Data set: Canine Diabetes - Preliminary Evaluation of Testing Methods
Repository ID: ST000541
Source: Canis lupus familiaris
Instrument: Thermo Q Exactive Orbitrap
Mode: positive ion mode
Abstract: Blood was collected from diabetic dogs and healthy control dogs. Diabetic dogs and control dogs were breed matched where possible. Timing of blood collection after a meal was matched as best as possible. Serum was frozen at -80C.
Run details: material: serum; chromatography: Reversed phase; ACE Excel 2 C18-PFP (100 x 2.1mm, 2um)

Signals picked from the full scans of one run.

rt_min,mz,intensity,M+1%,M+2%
1.21,134.1173,6.8e5,-,-
1.21,256.0920,5.4e5,11,-
1.21,99.5122,4.1e5,-,-
1.21,150.0216,2.7e5,-,-
1.21,212.1024,2.7e5,-,-
1.21,143.0814,2.6e5,-,-
1.21,181.0082,2.3e5,-,-
1.21,219.0970,1.3e6,7,-
1.21,98.5120,1.0e6,-,-
1.21,242.9971,3.1e5,-,-
1.21,156.1016,2.6e5,-,-
1.21,111.0202,2.0e5,-,-
1.22,176.0294,8.9e5,-,-
1.22,97.9913,2.3e5,-,-
1.22,171.0241,1.9e5,-,-
1.22,92.0257,1.8e5,-,-
1.22,216.0175,5.7e5,7,-
1.22,134.0810,3.6e5,-,-
1.22,162.0071,3.0e5,-,-
1.22,84.0807,1.7e5,-,-
1.23,102.0913,7.7e5,6,-
1.23,124.0392,4.8e5,9,-
1.23,192.1049,2.8e5,-,-
1.23,179.0127,2.3e5,-,-
1.23,172.9564,2.1e5,-,-
1.23,212.0036,1.7e5,-,-
1.23,174.1121,2.0e5,-,-
1.23,170.9765,1.9e5,-,-
1.24,144.1017,8.8e5,7,-
1.24,202.0503,2.3e5,-,-
1.24,88.0392,6.6e5,-,-
1.24,186.0982,2.3e5,-,-
1.25,159.0761,2.9e5,-,-
1.25,167.0369,2.5e5,-,-
1.25,155.0812,2.4e5,-,-
1.26,114.0913,1.7e5,-,-
1.26,131.1177,4.3e5,-,-
1.26,117.0170,2.9e5,-,-
1.26,105.5090,2.0e5,-,-
1.26,211.0684,8.4e5,7,-
1.26,172.0601,4.2e5,7,-
1.26,134.5337,3.4e5,-,-
1.26,143.5390,2.5e5,-,-
1.26,132.0310,2.2e5,-,-
1.26,234.1441,1.9e5,-,-
1.27,130.0498,4.7e5,6,-
1.27,82.5371,1.7e5,-,-
1.28,148.1329,1.2e6,8,-
1.28,148.0425,7.0e5,-,-
1.28,162.0757,6.5e5,6,-
1.28,259.0918,2.5e5,12,-
1.28,145.0350,1.9e5,-,-
1.28,219.1334,8.7e5,10,-
1.28,86.0600,3.7e5,-,-
1.29,115.0501,7.9e5,-,-
1.29,84.0444,3.1e5,-,-
1.29,120.5363,1.9e5,-,-
1.30,167.0125,7.2e5,-,-
1.30,194.0478,4.3e5,7,-
1.30,110.0600,2.0e5,-,-
1.30,162.9971,1.9e5,-,-
1.31,138.0523,2.6e5,-,-
1.31,148.0601,2.4e5,-,-
1.31,124.0395,2.0e5,-,-
1.31,111.0552,1.9e5,-,-
1.34,247.0918,6.3e5,10,-
1.34,172.5416,3.0e5,-,-
1.35,113.0345,1.0e6,4,-
1.35,146.0446,5.5e5,7,-
1.35,120.0236,4.0e5,-,-
1.35,148.0182,1.9e5,-,-
1.36,160.1078,3.2e5,-,-
1.36,269.0738,1.7e5,-,-
1.37,130.0079,3.1e5,-,-
1.37,111.0391,2.7e5,-,-
1.37,132.1130,3.6e5,-,-
1.38,172.0401,1.1e6,7,-
1.38,157.9735,2.2e5,-,-
1.38,170.0243,3.7e5,-,-
1.38,186.0688,1.8e5,-,-
1.39,123.0475,4.6e5,-,-
1.39,188.0346,3.3e5,-,-
1.39,234.0101,2.8e5,16,-
1.39,209.0552,3.1e5,11,-
1.39,162.5282,2.0e5,-,-
1.39,212.1023,2.0e5,-,-
1.40,171.5337,1.2e6,-,-
1.41,183.0418,2.0e5,16,-
1.41,170.5145,1.9e5,17,-
1.41,186.1120,6.2e5,12,-
1.41,176.0550,4.6e5,6,-
1.41,136.0616,2.9e5,-,-
1.42,131.0450,2.3e5,-,-
1.44,174.0383,5.5e5,-,-
1.44,150.0772,2.3e5,-,-
1.44,156.0628,1.2e6,5,-
1.45,129.0518,7.2e5,5,-
1.49,159.0761,2.2e5,-,-
1.49,137.0265,5.4e5,-,-
1.50,100.0327,3.8e5,-,-
1.50,131.0338,1.9e5,-,-
1.52,112.0869,5.7e5,6,-
1.52,549.2033,2.4e5,23,-
1.52,108.5362,2.2e5,-,-
1.52,70.0652,2.1e5,-,-
1.52,293.0761,4.9e5,-,-
1.52,186.0469,2.1e5,-,-
1.53,358.0548,5.2e5,-,-
1.53,143.0579,2.5e5,-,-
1.53,569.1804,9.3e5,28,-
1.53,413.1630,3.4e5,28,-
1.53,429.6243,2.3e5,13,-
1.54,348.0689,3.2e5,-,-
1.55,70.0125,1.0e6,-,-
1.55,517.1882,5.4e5,-,-
1.55,542.1961,2.4e5,37,-
1.55,78.0333,1.8e5,-,-
1.55,79.0412,5.3e5,6,-
1.55,80.0489,3.4e5,-,-
1.55,266.0738,3.1e5,-,-
1.55,539.1705,3.0e5,25,-
1.55,217.1292,2.1e5,-,-
1.55,515.2116,1.7e5,22,-
1.55,125.0705,1.2e6,7,-
1.55,269.1003,1.1e6,16,-
1.55,230.0917,6.6e5,14,-
1.55,171.0758,1.8e5,-,-
1.56,186.9559,2.4e5,-,-
1.56,158.1168,1.9e5,-,-
1.56,135.9453,2.8e5,-,-
1.58,86.0964,4.3e5,5,-
1.58,176.9715,1.8e5,-,-
1.59,167.0924,7.1e5,8,-
1.61,111.0916,7.1e5,7,-
1.62,269.1233,2.8e5,13,-
1.64,97.0284,3.5e5,-,-
1.66,118.0498,2.9e5,-,-
1.66,155.0812,7.1e5,7,-
1.66,158.1286,4.8e5,9,-
1.67,146.1173,9.8e5,7,-
1.67,260.0871,2.7e5,12,-
1.68,83.0216,2.0e5,-,-
1.69,150.0581,1.3e6,6,4
1.69,172.0399,6.2e5,5,-
1.69,195.1157,2.4e5,-,-
1.69,204.0863,2.3e5,-,-
1.70,162.0757,1.2e6,7,-
1.71,120.0655,2.4e5,-,-
1.71,184.0577,1.7e5,-,-
1.71,130.0336,2.6e5,-,-
1.73,189.1229,2.7e5,8,-
1.74,226.1280,4.4e5,-,-
1.74,144.5411,3.4e5,-,-
1.74,153.5464,5.8e5,-,-
1.75,231.0834,9.7e5,10,-
1.75,100.0756,1.8e5,-,-
1.76,148.0965,5.9e5,-,-
1.76,208.0633,5.3e5,-,-
1.77,84.0444,4.4e5,-,-
1.77,190.0819,2.5e5,-,-
1.77,214.0018,2.5e5,-,-
1.77,135.0356,2.0e5,-,-
1.77,143.5390,4.6e5,-,-
1.77,123.0259,4.3e5,-,-
1.77,229.9741,4.1e5,7,6
1.77,100.0231,4.1e5,-,-
1.77,111.5311,4.0e5,-,-
1.77,259.0918,3.9e5,12,-
1.77,120.5363,3.1e5,-,-
1.77,232.0123,2.8e5,-,-
1.77,125.5285,2.6e5,-,-
1.77,146.0416,2.5e5,-,-
1.77,270.9997,2.3e5,-,-
1.77,178.5415,1.9e5,20,-
1.78,109.0284,4.1e5,-,-
1.78,226.0792,3.0e5,11,-
1.78,114.0207,1.8e5,-,-
1.78,145.1333,8.2e5,8,-
1.79,142.0973,1.2e6,7,-
1.81,200.0914,7.4e5,10,-
1.82,129.0547,2.8e5,-,-
1.83,110.0600,2.9e5,-,-
1.85,154.0472,9.2e5,5,-
1.85,150.0545,7.2e5,8,-
1.85,115.0284,2.8e5,-,-
1.85,177.1230,1.9e5,-,-
1.86,147.0285,2.7e5,-,-
1.86,175.0234,1.9e5,-,-
1.86,129.0181,4.6e5,5,-
1.86,215.0157,3.0e5,14,-
1.86,146.0809,1.8e5,-,-
1.87,210.0604,6.1e5,7,-
1.87,145.5126,4.5e5,-,-
1.87,172.9425,2.0e5,-,-
1.87,147.0761,1.7e5,-,-
1.89,195.9583,2.1e5,-,-
1.90,121.0719,2.1e5,-,-
1.91,143.0701,2.4e5,-,-
1.92,175.1074,6.0e5,9,-
1.96,138.0427,7.3e5,-,-
1.96,126.5237,2.6e5,-,-
1.96,183.0509,2.3e5,-,-
1.96,109.0759,2.1e5,-,-
1.96,128.0704,8.3e5,6,-
1.96,273.0836,6.4e5,9,-
1.96,116.1069,5.0e5,7,-
1.96,175.0015,2.9e5,-,-
1.96,220.9976,2.1e5,-,-
1.97,152.0703,7.0e5,-,-
1.97,121.0282,2.5e5,-,-
1.98,125.0205,1.7e5,-,-
1.98,100.5151,1.7e5,-,-
1.98,109.5204,4.7e5,-,-
1.98,197.9843,2.0e5,-,-
2.02,131.0813,3.6e5,-,-
2.03,161.0239,5.4e5,-,-
2.03,139.0424,2.0e5,-,-
2.03,156.0689,2.0e5,-,-
2.03,121.0317,2.1e5,-,-
2.08,189.0066,6.9e5,6,-
2.08,122.0361,5.5e5,-,-
2.08,207.0171,2.6e5,-,-
2.08,133.0332,2.1e5,-,-
2.08,113.0309,6.6e5,-,-
2.08,204.9789,5.7e5,7,4
2.08,105.0546,3.9e5,5,-
2.08,124.0505,3.3e5,-,-
2.08,188.0913,1.8e5,-,-
2.09,280.0897,3.1e5,13,-
2.09,515.2088,6.1e5,22,5
2.13,134.0267,1.7e5,-,-
2.13,182.0299,2.3e5,-,-
2.15,455.1876,7.5e5,21,3
2.16,138.0522,5.4e5,6,-
2.16,98.0599,2.1e5,-,-
2.16,142.0858,4.2e5,-,-
2.16,477.1694,2.2e5,28,-
2.16,127.0388,2.3e5,-,-
2.17,139.9631,3.9e5,-,-
2.17,250.0790,8.9e5,9,-
2.18,154.0469,7.8e5,-,-
2.18,90.0549,5.2e5,-,-
2.18,219.1335,2.3e5,-,-
2.18,190.1179,4.5e5,-,-
2.18,169.0332,2.9e5,-,-
2.18,147.0505,1.7e5,-,-
2.18,176.0655,1.9e5,-,-
2.19,216.0537,4.0e5,-,-
2.19,133.0990,1.1e6,-,-
2.19,83.0603,9.8e5,-,-
2.20,242.0813,9.2e5,11,6
2.20,134.1052,1.1e6,6,-
2.21,139.0500,3.0e5,-,-
2.21,152.0314,4.6e5,-,-
2.21,88.0392,2.4e5,-,-
2.22,146.0809,8.4e5,8,-
2.23,143.1177,4.6e5,-,-
2.23,221.0915,3.9e5,-,-
2.25,129.0258,7.2e5,-,-
2.25,174.9911,4.5e5,-,-
2.25,147.0124,3.4e5,-,-
2.25,105.0367,2.1e5,-,-
2.25,117.5178,1.3e6,-,-
2.25,120.0203,1.1e6,-,-
2.25,202.9858,3.1e5,-,-
2.25,141.0155,2.8e5,-,-
2.25,156.9804,1.7e5,-,-
2.25,108.5125,1.0e6,-,-
2.25,119.0338,4.3e5,-,-
2.25,213.9791,2.7e5,-,-
2.25,198.0072,2.6e5,10,-
2.25,218.9580,2.2e5,-,-
2.26,84.0808,2.1e5,-,-
2.27,140.0229,5.5e5,-,-
2.28,266.0740,3.4e5,-,-
2.28,113.0708,4.8e5,8,-
2.29,113.0309,1.2e6,-,-
2.29,101.5229,6.8e5,-,-
2.29,144.5411,6.2e5,-,-
2.29,153.0631,5.3e5,6,-
2.29,167.0290,1.7e5,-,-
2.30,133.0332,1.2e6,-,-
2.30,204.9789,5.9e5,6,4
2.30,207.0171,5.8e5,6,-
2.30,105.0546,4.7e5,-,-
2.30,122.5379,2.3e5,-,-
2.30,149.0182,2.3e5,-,-
2.30,176.0513,2.0e5,-,-
2.30,184.0277,1.7e5,-,-
2.34,129.0657,8.5e5,5,-
2.34,169.0580,2.5e5,-,-
2.40,83.0216,2.8e5,-,-
2.44,203.1385,6.8e5,10,-
2.44,132.0604,2.2e5,-,-
2.46,191.0546,2.2e5,-,-
2.46,87.0439,2.4e5,-,-
2.46,140.1515,1.9e5,-,-
2.46,96.1591,7.7e5,-,-
2.47,81.5206,8.5e5,-,-
2.48,176.0657,3.5e5,-,-
2.48,234.0645,1.9e5,-,-
2.48,70.0126,1.0e6,-,-
2.48,83.0603,9.0e5,-,-
2.48,139.1278,1.8e5,-,-
2.49,137.1183,7.3e5,-,-
2.49,216.0537,7.0e5,7,-
2.49,75.0312,2.9e5,-,-
2.49,232.0264,2.8e5,-,-
2.49,347.1478,2.1e5,-,-
2.50,160.1030,3.4e5,-,-
2.50,73.0282,1.7e5,-,-
2.50,263.1957,3.0e5,-,-
2.50,75.0313,2.6e5,-,-
2.50,140.1261,1.8e5,-,-
2.51,188.0540,9.0e5,10,-
2.51,81.5206,8.2e5,-,-
2.52,110.0087,2.1e5,-,-
2.53,131.9417,2.3e5,-,-
2.53,132.2604,3.0e5,-,-
2.53,79.5195,2.6e5,-,-
2.54,131.9455,1.7e5,-,-
2.55,118.9425,1.2e6,-,-
2.60,157.0969,7.4e5,7,-
2.60,130.0863,5.8e5,6,-
2.68,203.0075,5.2e5,5,-
2.68,226.0833,4.4e5,8,-
2.68,181.0257,1.8e5,-,-
2.81,160.1329,7.5e5,-,-
2.82,126.0660,1.3e6,6,-
2.83,169.0604,2.7e5,9,18
2.83,280.0897,2.1e5,-,-
2.83,121.0396,4.1e5,7,-
2.85,202.1069,1.7e5,10,-
2.91,114.0550,5.2e5,8,-
2.92,116.1069,5.1e5,-,-
2.94,127.0388,2.3e5,-,-
2.94,103.0389,2.3e5,-,-
2.94,294.1540,2.1e5,14,-
2.95,129.0656,1.7e5,-,-
2.96,188.1278,2.1e5,10,-
3.00,194.0841,6.6e5,10,5
3.00,124.5151,1.7e5,-,-
3.01,133.5203,2.0e5,-,-
3.05,237.0863,1.8e5,-,-
3.10,174.1234,2.6e5,-,-
3.15,131.0701,2.1e5,-,-
3.16,113.0596,5.8e5,5,-
3.16,153.0519,5.2e5,7,-
3.18,171.1488,2.3e5,12,-
3.30,194.0841,7.7e5,11,-
3.34,147.0437,4.0e5,9,-
3.34,83.0603,7.7e5,-,-
3.34,171.0745,7.0e5,-,-
3.34,210.0828,2.9e5,-,-
3.34,107.0486,2.2e5,-,-
3.35,123.0439,9.9e5,7,-
3.35,119.0490,4.2e5,10,-
3.35,142.0955,3.9e5,-,-
3.35,220.0365,2.1e5,-,-
3.36,266.0327,4.6e5,12,-
3.36,260.1600,1.8e5,-,-
3.37,161.9689,1.8e5,-,-
3.38,106.9919,2.5e5,-,-
3.42,146.0809,2.4e5,-,-
3.53,181.0525,1.1e6,6,5
3.53,151.0421,4.8e5,7,6
3.53,139.5220,2.4e5,-,-
3.54,175.0396,2.7e5,-,-
3.56,105.0032,2.6e5,-,-
3.59,282.1191,5.3e5,12,-
3.60,192.1591,2.8e5,10,-
3.70,214.1068,1.2e6,-,-
3.76,144.0653,3.4e5,-,-
3.79,221.0916,4.3e5,12,-
3.88,83.0216,4.2e5,-,-
3.89,159.1489,3.6e5,-,-
3.91,204.1338,8.1e5,9,-
3.91,97.0076,1.8e5,-,-
3.96,136.9530,1.1e6,-,-
3.96,160.1329,2.8e5,9,-
3.98,176.0736,2.4e5,9,-
4.02,148.0965,2.6e5,-,-
4.02,141.0519,3.2e5,6,-
4.06,162.1121,1.9e5,-,-
4.09,184.0964,1.2e6,-,-
4.09,121.0719,2.3e5,-,-
4.11,126.0661,4.9e5,-,-
4.11,242.1129,2.8e5,12,-
4.11,246.9576,2.1e5,9,-
4.11,281.1159,1.7e5,-,-
4.11,303.9565,1.8e5,12,-
4.12,264.9683,8.1e5,-,-
4.12,326.9724,2.8e5,-,-
4.12,292.9630,2.3e5,-,-
4.13,287.9842,6.0e5,-,-
4.14,234.9642,2.8e5,8,-
4.14,212.9823,2.3e5,-,-
4.17,172.0965,5.0e5,9,-
4.17,269.9735,3.2e5,-,-
4.17,190.1069,3.2e5,8,-
